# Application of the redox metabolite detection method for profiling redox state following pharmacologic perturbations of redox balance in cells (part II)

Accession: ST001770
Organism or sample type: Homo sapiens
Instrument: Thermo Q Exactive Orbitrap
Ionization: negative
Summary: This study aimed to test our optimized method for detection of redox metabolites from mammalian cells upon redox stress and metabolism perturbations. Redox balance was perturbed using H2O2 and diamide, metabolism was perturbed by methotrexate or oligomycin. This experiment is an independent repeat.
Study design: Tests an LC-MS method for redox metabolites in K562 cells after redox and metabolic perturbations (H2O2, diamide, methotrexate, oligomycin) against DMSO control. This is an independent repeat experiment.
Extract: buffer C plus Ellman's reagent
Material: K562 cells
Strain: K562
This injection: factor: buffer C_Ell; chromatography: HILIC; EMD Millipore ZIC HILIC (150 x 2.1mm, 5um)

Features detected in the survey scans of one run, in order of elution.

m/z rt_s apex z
151.000 190 6.4e4 -
94.006 190 6.3e4 -
460.331 190 5.8e4 -
521.993 191 1.9e5 1
375.032 192 6.7e5 1
117.056 192 5.6e5 -
136.004 192 1.6e5 -
599.022 192 1.6e5 1
201.125 192 1.6e5 -
199.983 192 1.1e5 -
96.978 192 9.4e4 -
353.020 192 8.6e4 -
533.992 192 8.0e4 -
154.015 192 7.4e4 -
91.178 192 7.0e4 -
185.155 192 6.3e4 -
122.025 192 6.0e4 -
176.021 194 9.9e5 2
378.989 194 4.3e5 1
127.030 194 3.0e5 -
288.109 194 2.5e5 -
189.068 194 2.5e5 -
415.024 194 1.6e5 -
729.091 194 1.5e5 1
198.990 194 1.4e5 -
490.882 194 1.4e5 -
99.009 194 1.2e5 -
449.971 194 1.1e5 -
228.205 194 8.9e4 -
287.998 194 8.8e4 -
137.025 194 7.3e4 -
153.959 194 5.7e4 -
639.198 195 8.2e4 1
176.039 196 6.0e5 -
168.966 196 2.8e5 -
111.009 196 2.3e5 -
383.966 196 1.8e5 -
163.062 196 1.3e5 -
356.058 196 9.9e4 -
319.599 196 9.6e4 -
391.005 196 7.9e4 -
687.206 196 7.7e4 1
213.186 196 6.7e4 -
154.967 196 5.9e4 -
152.971 198 9.4e5 -
151.964 198 7.0e5 -
342.097 198 5.7e5 2
290.979 198 4.2e5 -
144.067 198 2.2e5 -
558.836 198 1.4e5 -
398.003 198 1.3e5 -
158.127 198 1.0e5 -
414.920 198 1.0e5 -
90.971 198 9.0e4 -
83.014 198 7.9e4 -
289.112 198 6.1e4 -
308.982 198 6.0e4 -
307.989 198 5.8e4 -
260.923 200 5.8e5 -
480.892 200 2.6e5 -
462.901 200 1.9e5 1
575.093 200 1.6e5 1
242.013 200 1.5e5 -
262.975 200 1.4e5 -
238.109 200 6.8e4 -
482.888 200 6.2e4 -
92.022 200 5.8e4 -
382.974 202 3.3e5 1
393.989 202 5.9e4 -
396.999 203 7.8e5 -
216.933 203 3.6e5 -
80.965 203 3.0e5 -
211.061 203 2.0e5 -
204.981 203 2.0e5 -
168.082 203 1.3e5 -
321.985 203 1.2e5 -
232.119 203 1.1e5 -
155.108 203 9.9e4 -
301.996 203 9.6e4 -
144.111 203 7.8e4 -
123.056 203 7.1e4 -
98.025 203 6.8e4 -
292.974 203 6.4e4 -
392.987 205 3.9e5 -
73.030 205 3.6e5 -
117.019 205 2.6e5 -
276.980 205 2.3e5 -
352.106 205 2.2e5 -
465.901 205 2.1e5 -
270.008 205 1.9e5 -
363.109 205 1.8e5 1
105.022 205 1.3e5 -
96.999 205 1.2e5 -
133.042 205 1.1e5 -
493.998 205 1.0e5 -
273.125 205 8.1e4 -
249.150 205 6.4e4 -
291.983 205 5.8e4 -
150.986 207 7.1e5 -
167.989 207 5.4e5 -
685.205 207 5.4e5 1
167.994 207 3.3e5 -
135.971 207 2.9e5 -
267.091 207 2.0e5 -
135.030 207 1.9e5 -
168.013 207 1.9e5 -
235.170 207 1.9e5 -
161.009 207 1.8e5 -
399.956 207 1.4e5 -
373.085 207 1.1e5 -
230.138 207 1.0e5 -
694.895 207 8.6e4 -
354.962 207 7.8e4 -
353.098 207 6.2e4 -
230.995 207 5.8e4 -
87.045 209 7.5e5 -
89.025 209 5.1e5 -
275.988 209 3.6e5 -
145.051 209 3.5e5 -
400.949 209 3.2e5 -
552.936 209 2.7e5 -
123.999 209 2.0e5 -
309.108 209 1.6e5 -
231.955 209 1.2e5 -
404.165 209 8.0e4 -
398.953 210 7.8e5 -
307.961 210 2.5e5 -
448.919 211 9.6e5 -
255.089 211 5.3e5 1
185.969 211 3.4e5 -
368.975 211 2.4e5 -
151.999 211 1.7e5 -
488.912 211 1.2e5 -
898.851 213 3.8e5 -
321.966 213 3.7e5 -
84.975 213 3.0e5 -
169.015 213 2.4e5 -
426.703 213 2.2e5 -
235.170 213 2.0e5 -
459.327 213 1.9e5 -
427.179 213 1.9e5 -
321.975 213 1.7e5 -
230.962 213 1.6e5 -
524.866 213 1.3e5 -
464.894 213 1.2e5 -
220.019 213 9.6e4 -
150.056 215 7.5e5 -
229.135 215 4.7e5 -
404.930 215 4.2e5 -
85.030 215 2.8e5 -
449.922 215 2.4e5 -
269.249 215 2.0e5 -
426.838 215 1.9e5 -
139.981 215 1.7e5 -
309.958 215 1.4e5 -
320.973 218 6.3e5 -
186.965 218 4.9e5 -
190.970 218 3.3e5 -
322.981 218 3.1e5 -
258.977 218 1.6e5 -
264.161 218 1.2e5 -
426.899 220 9.6e5 1
105.022 220 6.9e5 -
426.891 220 4.2e5 -
427.171 220 3.3e5 -
638.028 220 3.0e5 -
295.964 220 2.8e5 -
153.987 220 2.4e5 -
312.172 220 2.0e5 -
230.962 220 1.8e5 -
153.007 222 7.2e5 -
153.988 222 7.1e5 -
113.960 222 6.2e5 -
167.959 222 4.6e5 -
426.699 222 3.2e5 3
262.962 222 2.9e5 -
297.048 222 2.1e5 -
450.916 222 1.6e5 -
427.910 223 2.4e5 -
177.023 224 8.8e5 -
155.963 224 8.1e5 -
92.014 224 7.3e5 -
106.736 224 6.4e5 -
384.943 224 5.4e5 -
141.955 224 5.2e5 -
268.046 224 4.6e5 -
83.991 224 4.6e5 -
188.953 224 4.0e5 -
366.971 224 3.6e5 -
308.960 224 3.0e5 -
241.218 224 1.8e5 -
152.983 226 8.5e5 -
125.998 226 5.7e5 -
290.105 226 5.3e5 -
120.009 226 4.9e5 -
92.998 226 4.7e5 -
426.985 226 4.5e5 -
383.951 226 4.1e5 -
98.991 226 3.3e5 -
427.037 226 3.1e5 -
